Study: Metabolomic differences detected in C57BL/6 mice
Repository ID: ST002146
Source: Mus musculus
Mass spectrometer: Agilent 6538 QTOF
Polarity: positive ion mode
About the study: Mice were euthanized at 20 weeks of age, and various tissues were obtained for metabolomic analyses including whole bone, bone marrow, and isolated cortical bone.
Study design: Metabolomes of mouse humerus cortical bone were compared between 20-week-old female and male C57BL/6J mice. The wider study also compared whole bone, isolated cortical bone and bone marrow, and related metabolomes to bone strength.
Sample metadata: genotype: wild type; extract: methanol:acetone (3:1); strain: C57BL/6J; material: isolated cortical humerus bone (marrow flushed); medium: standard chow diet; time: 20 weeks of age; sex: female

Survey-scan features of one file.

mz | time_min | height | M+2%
547.840 | 3.36 | 2.5e3 | -
421.896 | 3.36 | 2.1e3 | -
657.800 | 3.36 | 2.0e3 | -
503.297 | 3.36 | 1.8e3 | -
161.106 | 3.36 | 1.6e3 | -
631.942 | 3.36 | 1.3e3 | -
1127.767 | 3.36 | 1.3e3 | -
1059.784 | 3.36 | 1.3e3 | -
106.108 | 3.38 | 5.8e3 | -
549.364 | 3.38 | 5.2e3 | -
702.850 | 3.38 | 3.6e3 | -
551.820 | 3.38 | 2.7e3 | -
119.123 | 3.38 | 1.7e3 | -
133.080 | 3.38 | 1.3e3 | -
177.042 | 3.38 | 1.3e3 | -
1253.715 | 3.38 | 1.3e3 | -
541.833 | 3.41 | 4.5e3 | -
617.927 | 3.41 | 3.7e3 | -
787.831 | 3.41 | 3.1e3 | -
557.874 | 3.41 | 3.0e3 | -
735.821 | 3.41 | 3.0e3 | -
940.794 | 3.41 | 1.6e3 | -
394.876 | 3.41 | 1.4e3 | -
336.925 | 3.43 | 5.9e3 | -
560.292 | 3.43 | 5.3e3 | -
553.300 | 3.43 | 5.3e3 | -
563.845 | 3.43 | 4.6e3 | -
404.912 | 3.43 | 4.4e3 | -
262.196 | 3.43 | 3.8e3 | -
761.829 | 3.43 | 2.8e3 | -
667.837 | 3.43 | 2.5e3 | -
1081.614 | 3.43 | 2.5e3 | -
576.384 | 3.43 | 1.6e3 | -
1091.748 | 3.43 | 1.5e3 | -
1202.715 | 3.43 | 1.2e3 | -
889.800 | 3.43 | 1.1e3 | -
1064.712 | 3.43 | 1.1e3 | -
567.327 | 3.45 | 6.1e3 | -
104.958 | 3.45 | 4.4e3 | -
719.843 | 3.45 | 3.6e3 | -
